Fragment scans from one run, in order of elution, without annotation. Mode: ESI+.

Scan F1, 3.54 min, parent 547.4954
{"mz": [86.1011, 120.0842, 136.0788, 147.1154, 157.1354, 173.1278, 185.0911, 199.1804, 201.1229, 211.1443, 213.0866, 215.1416, 217.1348, 218.1458, 227.1745, 245.1319, 263.1354, 284.1606, 286.1364, 298.1358, 413.1678, 450.8768], "rel_int": [156, 999, 172, 342, 129, 165, 194, 322, 283, 130, 385, 277, 171, 141, 147, 140, 302, 264, 195, 129, 134, 157]}

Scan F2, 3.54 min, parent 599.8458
{"mz": [86.1008, 120.0844, 136.0785, 143.1187, 147.0785, 169.0991, 171.1137, 173.1306, 199.1798, 201.1239, 203.1412, 227.1747, 229.1185, 229.1527, 249.1578, 282.1786, 342.2007, 371.2286, 372.1814, 372.2274, 397.2054, 510.2909], "rel_int": [255, 293, 278, 275, 300, 336, 283, 274, 176, 412, 179, 232, 393, 182, 197, 308, 368, 999, 241, 181, 542, 241]}

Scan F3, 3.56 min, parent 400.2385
{"mz": [86.1020, 112.0909, 115.0902, 120.0842, 143.1196, 144.1234, 157.0998, 167.0815, 171.1134, 173.1293, 175.1188, 185.0940, 185.1666, 201.1244, 212.1396, 255.1461, 272.1712, 280.1643, 296.1713, 298.1725, 332.1619, 392.7450], "rel_int": [124, 80, 76, 999, 782, 82, 280, 103, 224, 265, 164, 415, 147, 169, 132, 228, 206, 101, 72, 96, 78, 94]}

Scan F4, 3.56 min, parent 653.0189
{"mz": [143.1203, 171.1145, 203.1041, 227.1006, 231.0965, 244.1648, 325.1867, 346.1553, 358.2075, 402.6938, 459.2379, 459.7430, 465.2050, 493.1969, 568.3430, 569.3456, 595.9810, 596.3159, 596.6537, 639.3814, 640.3795, 651.3439], "rel_int": [831, 999, 121, 146, 223, 410, 160, 128, 160, 136, 218, 160, 150, 340, 828, 259, 215, 165, 134, 528, 147, 152]}

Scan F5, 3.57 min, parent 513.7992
{"mz": [104.0568, 120.0842, 191.1183, 199.1085, 199.1809, 206.0996, 219.1120, 248.1602, 251.1205, 252.1238, 253.1175, 279.1150, 280.1182, 282.1444, 288.1338, 306.1464, 349.2073, 350.1514, 428.2491, 442.2745, 446.2590, 447.2609], "rel_int": [171, 196, 49, 37, 38, 252, 54, 102, 999, 146, 40, 272, 39, 52, 47, 36, 36, 68, 61, 39, 446, 96]}

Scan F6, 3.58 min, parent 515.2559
{"mz": [104.0568, 120.0848, 191.1200, 199.1091, 199.1819, 206.1008, 207.1054, 219.1149, 248.1590, 251.1210, 252.1242, 279.1162, 280.1169, 282.1445, 288.1344, 306.1419, 349.2086, 350.1506, 428.2484, 442.2738, 446.2598, 447.2629], "rel_int": [155, 211, 46, 55, 41, 291, 47, 45, 122, 999, 166, 247, 43, 57, 48, 48, 46, 59, 73, 43, 396, 96]}

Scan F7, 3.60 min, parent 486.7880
{"mz": [86.1018, 129.1056, 130.0893, 140.0733, 147.1153, 157.1353, 184.1089, 185.0924, 185.1289, 201.0868, 202.1206, 212.1031, 213.0890, 229.1562, 230.1137, 238.1184, 246.1810, 314.1713, 359.2646, 385.2071, 397.2077, 477.7829], "rel_int": [379, 427, 555, 591, 999, 462, 335, 680, 415, 490, 319, 310, 265, 302, 307, 323, 827, 892, 401, 301, 279, 338]}

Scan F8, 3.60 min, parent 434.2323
{"mz": [86.1017, 102.0597, 129.1047, 143.0474, 175.1217, 184.0728, 185.0557, 197.1289, 202.0837, 209.0923, 213.0488, 215.1137, 215.1385, 217.0819, 226.1193, 232.1401, 243.1408, 245.0769, 282.0706, 325.0677, 345.2229, 346.2278], "rel_int": [151, 174, 272, 120, 311, 150, 110, 138, 133, 238, 174, 170, 153, 204, 314, 576, 204, 153, 115, 154, 999, 183]}

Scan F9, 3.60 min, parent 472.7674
{"mz": [86.1007, 101.0755, 120.0858, 143.1209, 169.1349, 175.1191, 183.1516, 197.1299, 214.1562, 215.1371, 229.1532, 230.1271, 231.1138, 232.1393, 242.1486, 243.1377, 259.1750, 299.1712, 370.2054, 411.2350, 428.2606, 429.2625], "rel_int": [157, 177, 125, 155, 105, 150, 100, 93, 93, 145, 104, 101, 134, 157, 426, 187, 142, 112, 130, 132, 999, 254]}

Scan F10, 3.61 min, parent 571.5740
{"mz": [86.1023, 120.0865, 129.1040, 136.0784, 156.0796, 169.1395, 171.1513, 173.1270, 187.1107, 187.1444, 199.1436, 201.1218, 213.0840, 213.1249, 215.1028, 215.1394, 229.1553, 231.1026, 242.1499, 243.1367, 244.1338, 298.1392], "rel_int": [279, 359, 816, 621, 294, 285, 999, 411, 240, 307, 371, 259, 247, 311, 357, 420, 677, 242, 544, 314, 249, 417]}

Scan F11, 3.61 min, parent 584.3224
{"mz": [129.1056, 136.0779, 173.1293, 183.1507, 197.1287, 199.1814, 211.1441, 212.1466, 213.1224, 215.1410, 228.1411, 229.1538, 243.1280, 244.0898, 244.1637, 249.1639, 342.1288, 357.1748, 357.2123, 455.2168, 479.2549, 479.7524], "rel_int": [293, 229, 230, 999, 318, 267, 931, 158, 210, 256, 164, 261, 158, 226, 228, 203, 641, 246, 244, 286, 545, 180]}

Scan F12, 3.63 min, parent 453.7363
{"mz": [86.1012, 100.0802, 110.0772, 120.0829, 136.0785, 146.0843, 147.1129, 159.0903, 172.0757, 175.0881, 175.1193, 200.1381, 215.1374, 217.0966, 229.1532, 234.1261, 245.0849, 259.1649, 260.1680, 271.1770, 288.2018, 401.2872], "rel_int": [175, 110, 180, 458, 188, 999, 97, 99, 102, 193, 274, 98, 88, 149, 102, 449, 126, 615, 160, 166, 299, 207]}

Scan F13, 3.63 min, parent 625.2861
{"mz": [110.0750, 120.0840, 129.1049, 136.0785, 156.0796, 235.1193, 237.1227, 238.1272, 243.1064, 245.1127, 263.1376, 265.1174, 266.1174, 270.1810, 361.1953, 363.1746, 383.2644, 419.6945, 604.2626, 622.0256, 623.0321, 625.2858], "rel_int": [108, 235, 91, 130, 293, 101, 524, 98, 91, 365, 175, 662, 159, 251, 84, 159, 91, 93, 84, 999, 315, 146]}

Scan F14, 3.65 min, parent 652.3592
{"mz": [143.1197, 171.1144, 215.1390, 231.0980, 244.1659, 325.1854, 331.1692, 345.1638, 358.2044, 401.7079, 402.2075, 435.2376, 458.2464, 493.2053, 499.7707, 568.3430, 569.3466, 573.2960, 595.6559, 639.3798, 640.3835, 652.3500], "rel_int": [912, 999, 131, 172, 497, 113, 194, 206, 142, 315, 132, 126, 147, 247, 113, 735, 248, 110, 126, 357, 188, 123]}

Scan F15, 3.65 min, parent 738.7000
{"mz": [147.1151, 213.1587, 243.1317, 305.1817, 389.6926, 390.1949, 420.2068, 425.2314, 439.2296, 439.7281, 440.2293, 481.7750, 495.7731, 496.2781, 519.2769, 560.2902, 560.7909, 612.2833, 664.3301, 666.3474, 667.3409, 738.7015], "rel_int": [243, 211, 212, 432, 395, 230, 924, 418, 999, 485, 204, 203, 481, 230, 684, 619, 299, 220, 219, 576, 259, 493]}

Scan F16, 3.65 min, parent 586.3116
{"mz": [129.1044, 136.0785, 147.1160, 157.1003, 183.1508, 184.1537, 211.1441, 243.1054, 249.1588, 250.1627, 260.1954, 277.1553, 278.1600, 282.1782, 326.1702, 327.1682, 375.2206, 396.2226, 413.1998, 453.2423, 550.2589, 567.2910], "rel_int": [80, 672, 207, 61, 505, 87, 264, 78, 999, 154, 468, 492, 74, 130, 243, 67, 201, 133, 84, 64, 69, 84]}

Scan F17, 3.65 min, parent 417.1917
{"mz": [86.1003, 101.0752, 110.0741, 120.0483, 120.0848, 136.0791, 137.0805, 143.1184, 156.0788, 166.0623, 174.0951, 176.1093, 192.1029, 193.1002, 199.1831, 207.1234, 225.0990, 235.1193, 237.1230, 243.1073, 257.1390, 400.1605], "rel_int": [117, 138, 672, 111, 502, 999, 170, 114, 748, 198, 144, 117, 152, 124, 112, 169, 191, 425, 628, 263, 111, 163]}

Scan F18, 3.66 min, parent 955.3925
{"mz": [172.0611, 259.0940, 374.1133, 430.1496, 477.2670, 545.1694, 587.3250, 632.2069, 715.2448, 716.2489, 733.2363, 741.3591, 786.2828, 787.2835, 804.2915, 894.3479, 895.3385, 896.3574, 917.3614, 918.3831, 953.4666, 955.3917], "rel_int": [309, 184, 238, 304, 173, 350, 233, 314, 490, 241, 213, 345, 582, 221, 301, 999, 413, 233, 538, 270, 302, 618]}

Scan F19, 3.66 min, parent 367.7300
{"mz": [84.0846, 86.1012, 110.0767, 120.0837, 136.0789, 157.1367, 162.1025, 166.0627, 166.0957, 173.1293, 181.1087, 207.1277, 209.1035, 210.1112, 219.0874, 235.1185, 236.1193, 245.1266, 254.2026, 276.2081, 293.1601, 306.1548], "rel_int": [116, 188, 160, 338, 79, 435, 79, 325, 98, 435, 161, 198, 402, 87, 114, 999, 160, 78, 96, 79, 84, 304]}

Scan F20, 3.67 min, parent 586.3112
{"mz": [86.1003, 136.0780, 137.0826, 147.1152, 183.1499, 186.0897, 199.1803, 201.1242, 211.1445, 227.1772, 244.0941, 249.1597, 250.1635, 260.1973, 277.1535, 282.1810, 326.1688, 327.1725, 375.2222, 396.2208, 413.2022, 567.2931], "rel_int": [83, 484, 78, 199, 368, 74, 140, 77, 235, 71, 85, 999, 144, 350, 366, 147, 228, 91, 196, 91, 88, 73]}

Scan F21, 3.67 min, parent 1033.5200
{"mz": [415.2156, 435.1906, 436.1947, 437.1986, 486.2609, 487.2625, 506.2275, 507.2310, 508.2113, 510.2860, 528.3028, 529.3057, 571.3418, 581.3296, 582.3297, 599.3393, 600.3403, 601.3440, 619.3172, 866.4724, 884.4658, 1033.5223], "rel_int": [157, 999, 237, 78, 169, 52, 407, 67, 44, 67, 134, 69, 67, 158, 78, 936, 235, 97, 69, 48, 67, 680]}

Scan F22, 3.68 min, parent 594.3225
{"mz": [86.1024, 120.0835, 136.0782, 147.1149, 169.1353, 173.1309, 185.1666, 186.1236, 201.1231, 214.1191, 217.1388, 227.1768, 245.1307, 246.0876, 249.1593, 260.1959, 263.1364, 296.1927, 314.2065, 359.1741, 427.2322, 592.3094], "rel_int": [703, 330, 723, 428, 488, 353, 326, 457, 991, 481, 999, 318, 610, 334, 593, 440, 557, 618, 681, 456, 348, 370]}

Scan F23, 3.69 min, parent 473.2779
{"mz": [114.1067, 120.0840, 121.0867, 143.1204, 157.1002, 171.1145, 175.1206, 185.0926, 187.1450, 201.1243, 215.1138, 215.1405, 217.1332, 232.1415, 245.1297, 280.1637, 298.1747, 314.6914, 315.1922, 331.2076, 388.2268, 444.2914], "rel_int": [73, 999, 77, 796, 111, 470, 156, 246, 89, 73, 79, 80, 86, 95, 108, 92, 175, 353, 168, 223, 128, 175]}

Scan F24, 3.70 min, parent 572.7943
{"mz": [86.1014, 102.0597, 120.0850, 129.1068, 136.0792, 183.1515, 185.1643, 189.1266, 199.1803, 201.1228, 202.0889, 215.1398, 226.1188, 227.1747, 230.0772, 243.1353, 244.1311, 342.2036, 346.0893, 347.0941, 359.1247, 571.2606], "rel_int": [197, 174, 198, 479, 214, 239, 191, 285, 276, 280, 280, 285, 235, 169, 239, 205, 218, 288, 999, 206, 257, 172]}

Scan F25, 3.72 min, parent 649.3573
{"mz": [143.1207, 159.0784, 169.0994, 171.1145, 187.0735, 197.1285, 268.1641, 284.1964, 357.2490, 371.2271, 387.1497, 474.1823, 494.9552, 495.2902, 495.9601, 561.2115, 584.0095, 584.3457, 584.6763, 643.8685, 644.3727, 649.3574], "rel_int": [612, 169, 356, 504, 196, 231, 279, 647, 194, 371, 172, 206, 999, 828, 164, 177, 343, 446, 195, 236, 228, 366]}

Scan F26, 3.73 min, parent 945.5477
{"mz": [182.0822, 263.1397, 264.1456, 270.0562, 303.1674, 325.1792, 358.1882, 369.1749, 372.2265, 377.1099, 402.1643, 460.2431, 497.2732, 585.2703, 630.3442, 760.3381, 865.4808, 875.5256, 942.4869, 943.5388, 943.9744, 945.5573], "rel_int": [74, 127, 80, 82, 101, 88, 78, 83, 72, 72, 86, 76, 80, 98, 82, 74, 164, 84, 80, 90, 93, 999]}

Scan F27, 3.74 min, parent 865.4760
{"mz": [86.1043, 171.1141, 284.1977, 285.1975, 327.1651, 371.2279, 440.2518, 443.2229, 493.2765, 511.2879, 529.2957, 530.2979, 640.3253, 658.3376, 659.3429, 715.3658, 844.4059, 845.4060, 862.4112, 863.4289, 863.9380, 865.4796], "rel_int": [75, 229, 323, 104, 73, 294, 146, 71, 71, 149, 227, 110, 133, 252, 92, 79, 203, 121, 73, 180, 90, 999]}

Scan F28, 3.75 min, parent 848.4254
{"mz": [187.1100, 314.1664, 328.1854, 400.1899, 429.2001, 430.2063, 443.2162, 444.2186, 487.2545, 499.2430, 514.2832, 515.2915, 542.2802, 543.2825, 544.2823, 616.2911, 807.9937, 844.4891, 845.4814, 846.3768, 846.4656, 848.4263], "rel_int": [52, 73, 230, 56, 164, 76, 450, 178, 140, 104, 306, 120, 999, 245, 59, 75, 92, 92, 96, 73, 131, 327]}

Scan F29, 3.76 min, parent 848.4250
{"mz": [187.1064, 215.1059, 215.1419, 263.1354, 314.1688, 328.1839, 359.2021, 415.2269, 429.1962, 443.2060, 444.2176, 471.2542, 487.2519, 514.2870, 515.2885, 542.2809, 543.2892, 807.9949, 844.4628, 845.4663, 846.4706, 848.4246], "rel_int": [86, 105, 100, 86, 110, 160, 94, 115, 198, 452, 155, 84, 146, 172, 86, 999, 198, 95, 707, 972, 471, 206]}

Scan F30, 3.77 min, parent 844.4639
{"mz": [104.0567, 175.1232, 185.1665, 187.1120, 200.1419, 201.1180, 215.1072, 226.1216, 261.1632, 263.1364, 274.1057, 283.1473, 328.1837, 339.2030, 343.1562, 429.1920, 443.2177, 514.2910, 542.2838, 616.3080, 842.9410, 844.4656], "rel_int": [39, 50, 63, 41, 44, 53, 80, 49, 37, 77, 61, 37, 88, 50, 45, 40, 173, 37, 78, 41, 37, 999]}

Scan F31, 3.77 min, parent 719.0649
{"mz": [86.1015, 129.1045, 171.1502, 175.1193, 177.1029, 186.0847, 199.1446, 201.1261, 205.0986, 213.1259, 245.0748, 262.1151, 277.1173, 302.1379, 314.1668, 333.1820, 381.1844, 415.2153, 486.2932, 496.2854, 644.3315, 717.3387], "rel_int": [122, 126, 999, 97, 133, 132, 844, 92, 197, 90, 147, 114, 91, 107, 187, 122, 259, 114, 125, 97, 98, 277]}

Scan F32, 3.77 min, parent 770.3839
{"mz": [120.0828, 136.0787, 159.1030, 171.1175, 200.1109, 213.1632, 244.1386, 263.1404, 273.1773, 284.2029, 314.1780, 357.2173, 357.2487, 372.1913, 477.2590, 542.2874, 607.2950, 613.2885, 661.3229, 661.8382, 768.4536, 770.3854], "rel_int": [330, 589, 372, 490, 311, 346, 321, 413, 311, 308, 346, 431, 748, 410, 338, 343, 335, 369, 943, 570, 399, 999]}

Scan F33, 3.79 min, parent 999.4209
{"mz": [147.1136, 234.1446, 254.1148, 272.1246, 387.1529, 420.2238, 545.2327, 573.2272, 574.2437, 630.2496, 631.2538, 718.3399, 760.3559, 793.3162, 794.3178, 817.3969, 818.3928, 850.3381, 931.4248, 932.4327, 990.4374, 999.4199], "rel_int": [278, 941, 194, 147, 778, 925, 324, 935, 229, 999, 287, 195, 217, 613, 393, 602, 293, 179, 216, 171, 154, 650]}

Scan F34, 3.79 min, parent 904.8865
{"mz": [172.0633, 259.0913, 301.1025, 430.1435, 431.1516, 531.1921, 596.2211, 614.2300, 615.2245, 632.2418, 685.2668, 686.2670, 687.2744, 703.2783, 704.2817, 816.3632, 817.3636, 894.3448, 895.3489, 895.8860, 896.3717, 904.8924], "rel_int": [124, 212, 254, 444, 102, 568, 147, 724, 181, 254, 999, 377, 120, 589, 197, 732, 270, 909, 300, 100, 238, 397]}

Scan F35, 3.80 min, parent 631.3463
{"mz": [86.1010, 120.0797, 136.0788, 183.1496, 185.1684, 187.1125, 201.1225, 213.1600, 214.1632, 215.1052, 227.1718, 229.1189, 233.1648, 235.1115, 237.1251, 273.1575, 274.1133, 314.1479, 326.2415, 515.2584, 629.2922, 631.3428], "rel_int": [117, 215, 116, 143, 708, 142, 159, 999, 195, 137, 128, 113, 122, 133, 131, 126, 145, 113, 209, 184, 125, 222]}

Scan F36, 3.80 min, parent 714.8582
{"mz": [173.0928, 185.1664, 186.1732, 187.1425, 199.1462, 205.0963, 213.1617, 214.1629, 262.1170, 263.1236, 303.1635, 314.1729, 314.2054, 367.2325, 372.1499, 384.1937, 385.2462, 498.2404, 532.3073, 668.3354, 712.4403, 714.8574], "rel_int": [106, 999, 109, 78, 97, 92, 613, 107, 81, 63, 62, 65, 313, 194, 91, 65, 135, 66, 65, 90, 68, 170]}

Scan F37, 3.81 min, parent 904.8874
{"mz": [259.0954, 301.1018, 303.1726, 430.1440, 513.1712, 531.1909, 532.2058, 596.2145, 614.2275, 615.2241, 632.2388, 685.2662, 686.2736, 687.2754, 703.2731, 704.2744, 816.3643, 817.3691, 894.3423, 895.3524, 896.3513, 904.8939], "rel_int": [207, 276, 185, 534, 139, 595, 173, 128, 599, 177, 223, 999, 359, 125, 448, 220, 441, 264, 730, 401, 277, 145]}

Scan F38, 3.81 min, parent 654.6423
{"mz": [104.0593, 129.1076, 136.0776, 147.0479, 147.0799, 147.1163, 159.0911, 199.1814, 216.0994, 227.1752, 229.0939, 233.1295, 261.1241, 263.1377, 342.1730, 363.2170, 391.2094, 412.7188, 471.2533, 522.2245, 637.2535, 638.2537], "rel_int": [88, 92, 999, 115, 154, 162, 167, 195, 101, 152, 102, 158, 103, 111, 101, 106, 125, 111, 126, 96, 199, 92]}

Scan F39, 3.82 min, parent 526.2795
{"mz": [86.1004, 110.0751, 116.0736, 120.0850, 136.0792, 137.0809, 173.1301, 175.1199, 180.1040, 199.1838, 218.1020, 230.1225, 231.1100, 245.1203, 248.1391, 251.1517, 276.1361, 297.1703, 331.1858, 332.1942, 359.1801, 524.2830], "rel_int": [141, 112, 117, 242, 423, 194, 109, 172, 325, 294, 760, 109, 184, 114, 139, 224, 154, 120, 999, 239, 205, 119]}

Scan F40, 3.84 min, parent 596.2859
{"mz": [104.0532, 116.0742, 146.0664, 156.0781, 199.1817, 227.1757, 229.1562, 230.1505, 244.1605, 248.1603, 251.1208, 263.1354, 275.1249, 279.1149, 293.1293, 303.1208, 321.1267, 377.1480, 392.1609, 405.1439, 446.2583, 447.2623], "rel_int": [377, 196, 999, 182, 269, 268, 204, 160, 176, 284, 353, 217, 278, 315, 711, 363, 440, 215, 259, 169, 461, 210]}

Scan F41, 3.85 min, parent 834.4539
{"mz": [120.0833, 199.1115, 201.1264, 215.1425, 227.1018, 228.1330, 229.1186, 243.1273, 263.1443, 295.1644, 303.1741, 314.2113, 320.1228, 328.1479, 340.1827, 521.2557, 522.1751, 522.2644, 540.2989, 622.3120, 653.3864, 834.4528], "rel_int": [198, 119, 109, 147, 393, 115, 132, 106, 198, 110, 122, 115, 109, 115, 279, 999, 125, 262, 144, 229, 241, 329]}

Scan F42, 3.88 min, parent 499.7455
{"mz": [116.0742, 129.1050, 130.0892, 136.0783, 141.1052, 147.1153, 156.1025, 183.1134, 184.0983, 201.1237, 202.1279, 215.1422, 217.0813, 229.1192, 249.1600, 251.1064, 278.1531, 279.0991, 380.1442, 391.2398, 392.1791, 493.2296], "rel_int": [36, 46, 37, 135, 42, 85, 30, 81, 32, 999, 126, 35, 85, 126, 35, 32, 162, 32, 148, 35, 41, 41]}

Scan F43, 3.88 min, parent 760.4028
{"mz": [120.0850, 185.0909, 213.1600, 229.1559, 277.1576, 303.1734, 313.1876, 332.1615, 333.1686, 347.2296, 401.1844, 419.1921, 462.2646, 490.2580, 500.2492, 501.2512, 518.2627, 547.2831, 575.2769, 757.3505, 758.3816, 760.4084], "rel_int": [175, 293, 160, 164, 138, 311, 155, 274, 158, 159, 241, 400, 155, 176, 441, 177, 424, 169, 230, 155, 169, 999]}

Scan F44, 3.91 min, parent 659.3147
{"mz": [136.0774, 137.0821, 147.0473, 147.1156, 159.0924, 183.1496, 187.1460, 215.1398, 229.1190, 233.1270, 251.1045, 261.1203, 276.1583, 398.7195, 407.1974, 412.7150, 413.2189, 469.2607, 522.2178, 637.2536, 638.2564, 659.3179], "rel_int": [999, 146, 88, 131, 168, 96, 107, 474, 96, 145, 130, 113, 137, 165, 146, 116, 98, 115, 131, 169, 90, 348]}

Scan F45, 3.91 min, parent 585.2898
{"mz": [120.0848, 147.1192, 166.0517, 185.1661, 186.1593, 201.1212, 213.1239, 213.1597, 227.1780, 228.1352, 229.1165, 229.1549, 244.0929, 244.1671, 263.1381, 270.1537, 295.1637, 303.1686, 323.1550, 514.3668, 541.2729, 585.2901], "rel_int": [86, 66, 662, 202, 36, 70, 55, 69, 46, 42, 40, 40, 36, 43, 72, 41, 101, 40, 47, 42, 65, 999]}

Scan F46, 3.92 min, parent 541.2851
{"mz": [86.1006, 101.0747, 120.0473, 120.0860, 121.0927, 136.0751, 143.1211, 166.0903, 183.1518, 185.1680, 197.1284, 199.1804, 211.1442, 213.1620, 215.1380, 221.1300, 227.1761, 229.1595, 296.1931, 300.1607, 301.1509, 318.1754], "rel_int": [286, 185, 249, 515, 157, 261, 156, 186, 224, 164, 326, 999, 260, 270, 240, 184, 314, 284, 216, 217, 156, 412]}

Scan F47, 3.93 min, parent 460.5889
{"mz": [86.1008, 120.0849, 129.1058, 147.1147, 159.1164, 162.0938, 187.1119, 207.1134, 208.1162, 215.1401, 233.1665, 235.1086, 243.1345, 244.1292, 244.1652, 245.1669, 249.1241, 277.1166, 297.1592, 315.1653, 364.1488, 414.2326], "rel_int": [88, 756, 344, 110, 159, 88, 103, 999, 181, 130, 88, 331, 88, 315, 484, 86, 196, 188, 87, 121, 211, 115]}

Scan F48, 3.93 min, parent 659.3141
{"mz": [86.1011, 136.0787, 137.0806, 147.0454, 147.1164, 159.0939, 187.1439, 213.1556, 215.1396, 216.1001, 219.1125, 229.1535, 233.1277, 261.1247, 331.1849, 407.1960, 412.7181, 413.2160, 469.2511, 522.2198, 637.2458, 659.3107], "rel_int": [116, 999, 92, 104, 121, 169, 67, 94, 365, 81, 112, 71, 132, 108, 89, 90, 84, 77, 73, 91, 153, 80]}

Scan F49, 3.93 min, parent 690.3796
{"mz": [120.0838, 129.1077, 136.0802, 159.0913, 159.1154, 169.0981, 180.1082, 187.0986, 213.1236, 228.1299, 244.1636, 251.1485, 263.1346, 277.1191, 279.1321, 316.1805, 463.2228, 471.3265, 687.2674, 687.3661, 688.3889, 690.3852], "rel_int": [181, 176, 190, 179, 189, 144, 233, 182, 238, 169, 877, 147, 214, 268, 180, 161, 161, 145, 165, 143, 186, 999]}

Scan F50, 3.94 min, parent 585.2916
{"mz": [86.1031, 116.0730, 120.0825, 129.1042, 136.0797, 138.0589, 166.0515, 173.1302, 180.1010, 183.1127, 185.1647, 187.1433, 197.1324, 201.1247, 211.1447, 213.1581, 215.1375, 243.1354, 244.0932, 244.1267, 251.1471, 295.1666], "rel_int": [163, 223, 320, 219, 109, 228, 999, 112, 120, 135, 137, 129, 207, 138, 148, 127, 181, 159, 137, 121, 118, 181]}

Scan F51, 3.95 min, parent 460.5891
{"mz": [86.1015, 102.0587, 120.0842, 129.1066, 136.0788, 145.1092, 147.1165, 159.1160, 180.1055, 187.1104, 206.1130, 207.1138, 215.1393, 226.1163, 235.1070, 244.1282, 244.1639, 249.1223, 277.1185, 310.1815, 334.1315, 364.1487], "rel_int": [146, 130, 756, 288, 115, 135, 121, 168, 115, 145, 117, 999, 296, 145, 286, 170, 598, 284, 159, 313, 152, 125]}

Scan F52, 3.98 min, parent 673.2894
{"mz": [110.0747, 120.0821, 129.1069, 136.0776, 180.1034, 183.1504, 215.1394, 228.1346, 229.1549, 243.1341, 245.1271, 263.1355, 300.1169, 318.1311, 343.1658, 344.1698, 345.1751, 431.2145, 469.2577, 470.2630, 548.2039, 673.2890], "rel_int": [96, 104, 87, 130, 161, 129, 183, 109, 103, 101, 97, 93, 119, 137, 343, 738, 175, 102, 175, 90, 244, 999]}

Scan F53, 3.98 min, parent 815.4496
{"mz": [229.1540, 244.1588, 276.1652, 279.1253, 389.2526, 404.1560, 427.2467, 428.2518, 470.2604, 471.2640, 490.2474, 499.2300, 500.2322, 517.2470, 518.2422, 569.3192, 598.2999, 616.3104, 617.3094, 797.4395, 813.4352, 815.4490], "rel_int": [130, 206, 183, 195, 212, 230, 132, 185, 999, 206, 150, 220, 142, 502, 193, 142, 163, 451, 133, 216, 189, 403]}

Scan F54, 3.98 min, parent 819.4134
{"mz": [166.0892, 201.1260, 220.0942, 244.1638, 279.1306, 284.1983, 303.1041, 371.2284, 404.1563, 470.2566, 471.2572, 489.2481, 499.2344, 517.2438, 529.2982, 569.3336, 616.3107, 617.3078, 658.3245, 816.4571, 817.4378, 819.4068], "rel_int": [150, 225, 160, 357, 204, 397, 188, 185, 322, 999, 295, 304, 239, 340, 310, 182, 277, 173, 197, 178, 309, 356]}

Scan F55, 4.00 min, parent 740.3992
{"mz": [120.0803, 136.0774, 171.1157, 175.1193, 185.1641, 201.1244, 213.1566, 274.1852, 300.1530, 301.1565, 387.2687, 388.2673, 435.2242, 436.2334, 463.2187, 477.2301, 496.3458, 628.3365, 667.3141, 737.4047, 738.3815, 740.3990], "rel_int": [231, 190, 211, 502, 373, 267, 442, 230, 958, 208, 506, 177, 267, 191, 346, 160, 221, 199, 250, 168, 205, 999]}

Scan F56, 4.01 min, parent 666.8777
{"mz": [120.0850, 136.0792, 147.1134, 182.0845, 191.1187, 192.1174, 199.1791, 201.0880, 215.1400, 219.1133, 243.1346, 246.1779, 258.1056, 263.1371, 290.1499, 302.1475, 327.2081, 329.1469, 419.1979, 574.3545, 575.3643, 660.3303], "rel_int": [272, 86, 356, 118, 800, 118, 102, 167, 105, 999, 87, 166, 102, 197, 520, 169, 88, 96, 165, 159, 143, 139]}

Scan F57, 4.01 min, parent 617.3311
{"mz": [86.1004, 102.0590, 120.0828, 136.0784, 147.1159, 173.1262, 186.1267, 201.1218, 215.1357, 218.1012, 227.1689, 261.1536, 263.1398, 311.1834, 316.1287, 331.1836, 339.1734, 359.1798, 393.1952, 452.2466, 506.2477, 615.3006], "rel_int": [208, 173, 259, 700, 161, 266, 142, 169, 146, 149, 145, 158, 740, 151, 143, 904, 186, 999, 229, 162, 267, 147]}

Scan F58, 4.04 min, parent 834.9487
{"mz": [175.1203, 199.1805, 227.1782, 229.1589, 244.1267, 288.2013, 401.2872, 429.1935, 471.2421, 472.3202, 489.3042, 490.3057, 529.3444, 542.2816, 543.2792, 557.2577, 642.4291, 670.3372, 741.3795, 833.3743, 833.4266, 834.9543], "rel_int": [153, 168, 206, 82, 97, 209, 266, 106, 198, 112, 193, 78, 354, 142, 123, 97, 101, 301, 187, 85, 137, 999]}

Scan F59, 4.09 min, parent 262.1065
{"mz": [91.0598, 92.0632, 96.0494, 103.0581, 115.0585, 117.0729, 118.0704, 128.0641, 129.0736, 130.0686, 131.0777, 144.0830, 154.0680, 155.0659, 156.0816, 170.0995, 172.0771, 173.0826, 174.0946, 180.0844, 198.0887, 216.1006], "rel_int": [999, 89, 116, 288, 130, 260, 84, 258, 259, 479, 117, 176, 224, 76, 307, 170, 936, 175, 142, 144, 101, 218]}

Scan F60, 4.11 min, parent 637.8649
{"mz": [86.1020, 136.0794, 171.1512, 199.1450, 199.1813, 200.1850, 213.1603, 227.1754, 228.1781, 281.2219, 312.2285, 326.2425, 327.2458, 344.1808, 362.2069, 397.3160, 425.3106, 425.7137, 475.2903, 489.3057, 588.3755, 637.8647], "rel_int": [56, 50, 71, 117, 516, 54, 53, 999, 129, 47, 56, 641, 109, 82, 62, 84, 211, 73, 62, 75, 94, 76]}

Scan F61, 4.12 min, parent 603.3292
{"mz": [86.1019, 116.0743, 120.0851, 136.0768, 147.1131, 187.0810, 187.1477, 199.1813, 200.1838, 216.1056, 227.1748, 228.1773, 229.1548, 244.1640, 263.1402, 277.1526, 295.1669, 300.1509, 323.1551, 342.1959, 357.2469, 437.1795], "rel_int": [392, 94, 228, 119, 117, 80, 84, 999, 184, 79, 473, 124, 302, 372, 268, 155, 115, 133, 142, 214, 87, 104]}

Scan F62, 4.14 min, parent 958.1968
{"mz": [147.1168, 187.1070, 217.0875, 240.0954, 244.1282, 263.1359, 286.0973, 304.1206, 339.1673, 357.1757, 358.1762, 367.1583, 368.1631, 375.1931, 385.1713, 386.1689, 403.1812, 404.2217, 857.4299, 954.4993, 956.4688, 958.2031], "rel_int": [75, 65, 79, 61, 58, 67, 158, 145, 165, 429, 116, 397, 53, 103, 999, 192, 296, 80, 66, 70, 105, 100]}

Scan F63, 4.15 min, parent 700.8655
{"mz": [120.0825, 175.1224, 197.1292, 215.1382, 230.0734, 260.1595, 288.1533, 298.1417, 303.1747, 316.1487, 385.1684, 403.1828, 416.2614, 454.1914, 498.2564, 516.2715, 579.3359, 603.2977, 619.2715, 666.3591, 667.3426, 699.3495], "rel_int": [292, 259, 239, 972, 245, 999, 253, 341, 264, 313, 227, 229, 218, 522, 400, 265, 221, 424, 249, 696, 510, 212]}

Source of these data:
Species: Mus musculus
Acquired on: maXis 4G
Study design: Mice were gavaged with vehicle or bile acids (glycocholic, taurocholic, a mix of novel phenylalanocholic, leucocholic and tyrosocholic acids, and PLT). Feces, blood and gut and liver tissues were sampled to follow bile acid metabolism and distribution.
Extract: methanol-water (7:3)
Treatment: taurocholic acid gavage
Material: caecum
Dataset: Bile acids gavage experiment
